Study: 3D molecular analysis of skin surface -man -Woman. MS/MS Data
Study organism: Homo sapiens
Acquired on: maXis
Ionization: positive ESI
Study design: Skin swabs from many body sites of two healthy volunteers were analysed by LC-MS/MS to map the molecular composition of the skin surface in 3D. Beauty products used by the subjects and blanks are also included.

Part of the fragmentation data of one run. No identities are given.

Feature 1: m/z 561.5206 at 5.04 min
- 525.314 | 89;
- 442.246 | 61;
- 355.210 | 100;
- 276.197 | 60;
- 259.128 | 68;
- 251.126 | 57;
- 199.091 | 59;
- 177.116 | 93;
- 168.076 | 62;
- 101.059 | 59

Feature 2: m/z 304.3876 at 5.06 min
- 302.280 | 42;
- 286.272 | 89;
- 268.262 | 100;
- 243.140 | 59;
- 219.167 | 45;
- 213.124 | 51;
- 162.903 | 43;
- 130.995 | 40;
- 125.100 | 50;
- 117.072 | 42

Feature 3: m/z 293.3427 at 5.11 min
- 264.143 | 57;
- 237.986 | 49;
- 235.916 | 52;
- 230.996 | 41;
- 219.096 | 46;
- 161.136 | 43;
- 160.132 | 100;
- 140.107 | 45;
- 104.088 | 42;
- 85.979 | 52

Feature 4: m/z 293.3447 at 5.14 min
- 291.204 | 56;
- 291.159 | 51;
- 287.012 | 52;
- 222.058 | 63;
- 215.051 | 57;
- 192.084 | 54;
- 161.135 | 51;
- 160.129 | 100;
- 135.905 | 59;
- 95.083 | 65

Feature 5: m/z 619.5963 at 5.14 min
- 617.371 | 100;
- 585.298 | 58;
- 563.907 | 91;
- 558.665 | 83;
- 479.266 | 58;
- 456.890 | 67;
- 276.803 | 59;
- 272.924 | 62;
- 264.159 | 82;
- 207.096 | 73

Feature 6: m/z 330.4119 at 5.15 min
- 313.297 | 29;
- 312.342 | 22;
- 312.283 | 50;
- 295.331 | 23;
- 295.280 | 60;
- 294.276 | 100;
- 286.265 | 22;
- 258.015 | 24;
- 239.096 | 21;
- 237.983 | 22

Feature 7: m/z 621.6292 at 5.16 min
- 619.367 | 100;
- 604.370 | 57;
- 437.244 | 53;
- 435.951 | 69;
- 375.127 | 62;
- 295.163 | 54;
- 273.174 | 51;
- 245.133 | 53;
- 146.089 | 57;
- 133.080 | 58

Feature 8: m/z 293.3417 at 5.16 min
- 275.253 | 32;
- 270.147 | 26;
- 245.115 | 29;
- 234.095 | 33;
- 222.996 | 31;
- 205.056 | 32;
- 181.070 | 35;
- 161.135 | 56;
- 160.130 | 100;
- 119.085 | 30

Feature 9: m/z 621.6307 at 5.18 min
- 501.547 | 85;
- 460.278 | 80;
- 425.470 | 93;
- 394.881 | 76;
- 333.194 | 100;
- 287.066 | 78;
- 285.195 | 78;
- 264.871 | 75;
- 245.142 | 85;
- 235.793 | 85

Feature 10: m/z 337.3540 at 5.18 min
- 335.216 | 100;
- 335.184 | 44;
- 321.230 | 30;
- 298.960 | 33;
- 241.109 | 33;
- 237.078 | 41;
- 188.139 | 41;
- 151.107 | 39;
- 145.059 | 37;
- 79.081 | 31

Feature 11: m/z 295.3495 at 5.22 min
- 293.245 | 100;
- 293.159 | 34;
- 280.253 | 29;
- 278.185 | 35;
- 278.128 | 41;
- 276.147 | 26;
- 260.064 | 29;
- 197.116 | 34;
- 166.871 | 29;
- 160.130 | 54

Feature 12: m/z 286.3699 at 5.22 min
- 269.264 | 23;
- 268.260 | 100;
- 251.244 | 7;
- 250.246 | 5;
- 240.237 | 6;
- 239.172 | 6;
- 238.251 | 13;
- 197.184 | 7;
- 176.930 | 5;
- 119.083 | 5

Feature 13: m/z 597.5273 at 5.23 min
- 595.340 | 100;
- 580.148 | 30;
- 565.059 | 29;
- 555.527 | 34;
- 510.742 | 35;
- 423.305 | 30;
- 276.161 | 34;
- 251.804 | 37;
- 247.813 | 30;
- 177.107 | 29

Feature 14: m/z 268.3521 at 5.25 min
- 247.040 | 85;
- 223.100 | 94;
- 222.161 | 100;
- 207.093 | 82;
- 206.066 | 91;
- 143.048 | 80;
- 138.061 | 94;
- 135.001 | 85;
- 121.102 | 85;
- 109.023 | 93

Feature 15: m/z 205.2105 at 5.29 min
- 188.147 | 45;
- 187.160 | 45;
- 187.100 | 47;
- 186.162 | 100;
- 186.108 | 44;
- 185.027 | 43;
- 156.131 | 49;
- 145.925 | 42;
- 106.060 | 37;
- 100.073 | 47

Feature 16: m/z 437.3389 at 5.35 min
- 435.260 | 100;
- 415.202 | 79;
- 392.133 | 69;
- 353.189 | 66;
- 337.983 | 79;
- 281.120 | 77;
- 275.114 | 66;
- 270.025 | 71;
- 99.041 | 92;
- 79.003 | 77

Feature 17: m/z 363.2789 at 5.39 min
- 327.246 | 69;
- 323.184 | 69;
- 322.044 | 100;
- 304.264 | 82;
- 302.285 | 63;
- 271.138 | 68;
- 260.977 | 65;
- 254.860 | 73;
- 221.130 | 84;
- 123.035 | 63

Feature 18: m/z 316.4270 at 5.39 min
- 314.324 | 100;
- 290.149 | 59;
- 279.233 | 51;
- 261.211 | 51;
- 257.073 | 51;
- 255.999 | 48;
- 196.764 | 60;
- 154.880 | 56;
- 112.986 | 46;
- 83.114 | 65

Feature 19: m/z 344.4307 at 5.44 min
- 328.925 | 21;
- 326.347 | 23;
- 326.299 | 40;
- 309.294 | 60;
- 308.291 | 100;
- 296.296 | 22;
- 284.177 | 22;
- 251.173 | 27;
- 226.227 | 21;
- 225.218 | 40

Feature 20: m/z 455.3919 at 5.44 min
- 415.166 | 72;
- 409.235 | 71;
- 409.122 | 75;
- 369.096 | 78;
- 311.143 | 100;
- 254.178 | 69;
- 233.118 | 71;
- 190.046 | 86;
- 125.927 | 88;
- 123.077 | 77

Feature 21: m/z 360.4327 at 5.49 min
- 337.950 | 32;
- 330.128 | 24;
- 323.277 | 32;
- 309.135 | 25;
- 267.289 | 28;
- 255.226 | 100;
- 137.111 | 24;
- 134.996 | 27;
- 132.098 | 37;
- 114.088 | 26

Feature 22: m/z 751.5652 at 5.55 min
- 706.363 | 36;
- 692.361 | 27;
- 635.139 | 26;
- 487.293 | 31;
- 474.122 | 27;
- 470.330 | 27;
- 438.086 | 26;
- 437.192 | 100;
- 387.212 | 26;
- 277.820 | 30

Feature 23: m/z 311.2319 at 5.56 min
- 309.129 | 83;
- 236.099 | 69;
- 211.092 | 77;
- 197.063 | 81;
- 144.929 | 77;
- 142.936 | 94;
- 135.045 | 54;
- 134.106 | 92;
- 130.890 | 100;
- 98.112 | 75

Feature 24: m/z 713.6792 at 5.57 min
- 711.890 | 87;
- 711.392 | 100;
- 710.404 | 94;
- 669.330 | 70;
- 495.116 | 78;
- 431.248 | 90;
- 373.221 | 70;
- 316.317 | 72;
- 195.118 | 75;
- 129.096 | 72

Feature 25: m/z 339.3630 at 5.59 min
- 337.227 | 34;
- 337.102 | 71;
- 324.122 | 36;
- 319.174 | 33;
- 318.210 | 35;
- 317.160 | 30;
- 299.169 | 100;
- 291.018 | 27;
- 189.123 | 34;
- 115.057 | 29

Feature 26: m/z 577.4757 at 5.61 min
- 541.344 | 27;
- 469.321 | 22;
- 431.294 | 20;
- 311.126 | 100;
- 291.884 | 29;
- 205.983 | 21;
- 203.101 | 21;
- 185.062 | 21;
- 157.099 | 27;
- 95.079 | 26

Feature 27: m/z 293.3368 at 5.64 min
- 277.217 | 27;
- 273.222 | 60;
- 271.034 | 27;
- 235.046 | 33;
- 209.909 | 29;
- 171.108 | 29;
- 160.131 | 100;
- 140.105 | 25;
- 117.993 | 31;
- 82.026 | 28

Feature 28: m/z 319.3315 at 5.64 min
- 317.324 | 81;
- 317.171 | 52;
- 317.104 | 63;
- 291.170 | 52;
- 280.014 | 88;
- 279.092 | 77;
- 244.252 | 94;
- 135.008 | 100;
- 125.089 | 75;
- 122.101 | 75

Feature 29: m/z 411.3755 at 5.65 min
- 396.262 | 94;
- 395.245 | 80;
- 366.163 | 98;
- 343.132 | 74;
- 332.719 | 88;
- 329.186 | 74;
- 291.952 | 72;
- 282.166 | 100;
- 263.122 | 68;
- 177.895 | 100

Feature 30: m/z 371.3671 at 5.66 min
- 369.346 | 33;
- 369.253 | 33;
- 309.181 | 33;
- 268.265 | 82;
- 263.109 | 35;
- 258.114 | 32;
- 255.227 | 100;
- 239.093 | 34;
- 176.792 | 31;
- 86.025 | 41

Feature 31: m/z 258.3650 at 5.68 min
- 256.300 | 100;
- 253.940 | 23;
- 241.273 | 21;
- 240.270 | 25;
- 215.002 | 18;
- 199.128 | 20;
- 199.071 | 18;
- 195.171 | 20;
- 146.992 | 20;
- 95.085 | 25

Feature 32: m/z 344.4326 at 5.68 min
- 333.841 | 14;
- 318.136 | 14;
- 308.276 | 14;
- 285.999 | 17;
- 256.230 | 37;
- 255.230 | 100;
- 252.946 | 13;
- 240.236 | 15;
- 234.899 | 16;
- 211.205 | 14

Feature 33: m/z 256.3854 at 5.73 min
- 221.188 | 81;
- 199.844 | 73;
- 187.171 | 70;
- 146.168 | 73;
- 129.123 | 75;
- 125.096 | 81;
- 124.116 | 65;
- 123.116 | 100;
- 120.060 | 71;
- 109.092 | 68

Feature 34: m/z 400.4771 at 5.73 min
- 379.172 | 23;
- 343.134 | 23;
- 317.365 | 24;
- 282.252 | 26;
- 281.242 | 100;
- 264.991 | 24;
- 186.997 | 21;
- 173.149 | 31;
- 172.106 | 26;
- 95.093 | 21

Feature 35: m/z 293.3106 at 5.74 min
- 291.163 | 50;
- 277.227 | 55;
- 273.218 | 57;
- 206.014 | 59;
- 177.051 | 67;
- 161.095 | 49;
- 160.130 | 100;
- 140.107 | 65;
- 112.911 | 71;
- 97.098 | 49

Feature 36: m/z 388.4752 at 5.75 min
- 357.654 | 51;
- 347.224 | 45;
- 345.184 | 45;
- 300.079 | 48;
- 269.240 | 100;
- 256.231 | 40;
- 241.149 | 44;
- 178.075 | 44;
- 149.028 | 61;
- 135.008 | 40

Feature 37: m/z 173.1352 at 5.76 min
- 171.137 | 78;
- 159.103 | 68;
- 150.016 | 71;
- 133.018 | 56;
- 129.998 | 76;
- 98.983 | 100

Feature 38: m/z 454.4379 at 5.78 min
- 452.279 | 85;
- 452.232 | 80;
- 329.088 | 87;
- 317.196 | 82;
- 256.212 | 84;
- 255.229 | 79;
- 219.999 | 97;
- 171.098 | 82;
- 149.059 | 100;
- 104.942 | 95

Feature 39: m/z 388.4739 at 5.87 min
- 386.295 | 15;
- 370.148 | 14;
- 329.099 | 19;
- 317.092 | 21;
- 270.239 | 30;
- 269.246 | 100;
- 255.226 | 18;
- 199.883 | 21;
- 150.094 | 21;
- 109.054 | 17

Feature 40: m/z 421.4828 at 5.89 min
- 320.107 | 65;
- 318.271 | 100;
- 296.288 | 95;
- 278.736 | 59;
- 157.052 | 64;
- 156.979 | 59;
- 154.091 | 59;
- 126.049 | 63;
- 121.856 | 65;
- 115.076 | 65

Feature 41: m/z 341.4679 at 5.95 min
- 339.258 | 84;
- 317.174 | 85;
- 296.285 | 49;
- 281.163 | 76;
- 214.164 | 89;
- 167.105 | 100

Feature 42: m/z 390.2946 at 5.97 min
- 388.337 | 100;
- 367.144 | 34;
- 351.122 | 39;
- 349.134 | 45;
- 333.192 | 24;
- 323.231 | 28;
- 259.157 | 23;
- 255.226 | 41;
- 243.158 | 26;
- 149.013 | 24

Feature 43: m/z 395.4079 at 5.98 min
- 393.249 | 19;
- 357.202 | 19;
- 357.152 | 32;
- 355.147 | 100;
- 353.178 | 21;
- 352.225 | 22;
- 340.190 | 22;
- 335.308 | 20;
- 191.137 | 20;
- 186.062 | 19

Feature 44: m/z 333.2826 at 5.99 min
- 331.261 | 25;
- 331.178 | 27;
- 331.102 | 19;
- 293.201 | 27;
- 290.149 | 17;
- 257.150 | 24;
- 254.210 | 22;
- 253.237 | 33;
- 253.211 | 100;
- 232.778 | 21

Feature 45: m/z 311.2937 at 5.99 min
- 309.136 | 87;
- 302.164 | 64;
- 291.201 | 58;
- 251.120 | 57;
- 245.189 | 79;
- 242.121 | 66;
- 240.739 | 83;
- 234.195 | 98;
- 180.045 | 100;
- 172.106 | 72

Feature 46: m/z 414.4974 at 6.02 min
- 401.659 | 60;
- 392.204 | 57;
- 372.284 | 54;
- 357.281 | 67;
- 357.144 | 100;
- 355.153 | 63;
- 333.163 | 75;
- 257.146 | 57;
- 193.919 | 57;
- 150.970 | 68

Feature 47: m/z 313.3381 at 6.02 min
- 298.271 | 72;
- 268.269 | 93;
- 245.049 | 84;
- 185.116 | 74;
- 149.015 | 74;
- 139.865 | 100;
- 134.999 | 89;
- 119.081 | 75;
- 117.066 | 75;
- 110.069 | 74

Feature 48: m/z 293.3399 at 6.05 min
- 276.098 | 100;
- 273.213 | 84;
- 264.142 | 67;
- 253.135 | 68;
- 231.141 | 68;
- 221.068 | 91;
- 204.020 | 70;
- 190.073 | 67;
- 162.134 | 63;
- 86.016 | 75

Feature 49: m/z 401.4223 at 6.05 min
- 399.345 | 65;
- 399.216 | 55;
- 362.883 | 65;
- 357.276 | 65;
- 297.290 | 72;
- 296.299 | 100;
- 296.274 | 83;
- 283.269 | 66;
- 255.133 | 73;
- 197.135 | 77

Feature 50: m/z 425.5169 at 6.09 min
- 397.440 | 23;
- 387.071 | 17;
- 366.143 | 29;
- 365.174 | 19;
- 357.135 | 17;
- 353.197 | 19;
- 323.314 | 36;
- 322.307 | 100;
- 283.176 | 17;
- 109.061 | 20

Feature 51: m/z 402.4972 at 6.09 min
- 364.186 | 46;
- 299.741 | 46;
- 290.224 | 42;
- 284.261 | 100;
- 283.266 | 98;
- 233.149 | 44;
- 212.062 | 43;
- 189.120 | 44;
- 162.079 | 45;
- 141.129 | 41

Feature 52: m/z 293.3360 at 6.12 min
- 291.166 | 64;
- 278.099 | 90;
- 277.214 | 67;
- 271.155 | 75;
- 259.199 | 64;
- 241.199 | 80;
- 220.785 | 62;
- 183.140 | 77;
- 160.126 | 100;
- 142.119 | 95

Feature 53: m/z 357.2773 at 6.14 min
- 338.331 | 80;
- 324.316 | 78;
- 319.222 | 92;
- 315.811 | 94;
- 299.149 | 78;
- 271.109 | 78;
- 264.237 | 100;
- 236.729 | 76;
- 199.057 | 76;
- 134.999 | 94

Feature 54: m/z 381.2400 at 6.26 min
- 379.282 | 88;
- 355.204 | 71;
- 330.103 | 73;
- 322.166 | 63;
- 319.955 | 81;
- 319.222 | 100;
- 279.887 | 67;
- 211.072 | 60;
- 209.050 | 62;
- 208.935 | 67

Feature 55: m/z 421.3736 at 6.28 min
- 389.215 | 11;
- 342.269 | 17;
- 341.262 | 100;
- 302.213 | 11;
- 299.810 | 9;
- 276.108 | 9;
- 253.189 | 8;
- 226.953 | 8;
- 158.817 | 10;
- 153.033 | 8

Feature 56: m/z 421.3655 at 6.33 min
- 419.361 | 7;
- 419.271 | 6;
- 418.754 | 7;
- 415.239 | 7;
- 342.266 | 23;
- 341.264 | 100;
- 321.149 | 7;
- 222.117 | 12;
- 218.058 | 8;
- 110.125 | 6

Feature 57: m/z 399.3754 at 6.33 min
- 336.176 | 27;
- 320.289 | 67;
- 319.283 | 100;
- 299.184 | 19;
- 297.301 | 22;
- 258.252 | 23;
- 234.945 | 17;
- 152.098 | 23;
- 151.091 | 57;
- 133.083 | 21

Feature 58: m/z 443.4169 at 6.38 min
- 407.310 | 9;
- 397.238 | 9;
- 364.422 | 10;
- 364.309 | 20;
- 363.309 | 100;
- 340.183 | 9;
- 257.073 | 9;
- 230.982 | 8;
- 196.124 | 17;
- 97.100 | 10

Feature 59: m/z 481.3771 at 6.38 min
- 467.345 | 48;
- 458.151 | 41;
- 424.118 | 41;
- 401.274 | 62;
- 349.862 | 42;
- 284.279 | 41;
- 265.173 | 44;
- 223.139 | 100;
- 102.068 | 43;
- 101.871 | 42

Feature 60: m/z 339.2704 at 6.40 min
- 337.164 | 54;
- 317.176 | 62;
- 316.134 | 45;
- 303.831 | 40;
- 301.137 | 100;
- 300.158 | 43;
- 288.812 | 62;
- 225.828 | 44;
- 142.936 | 80;
- 135.156 | 43
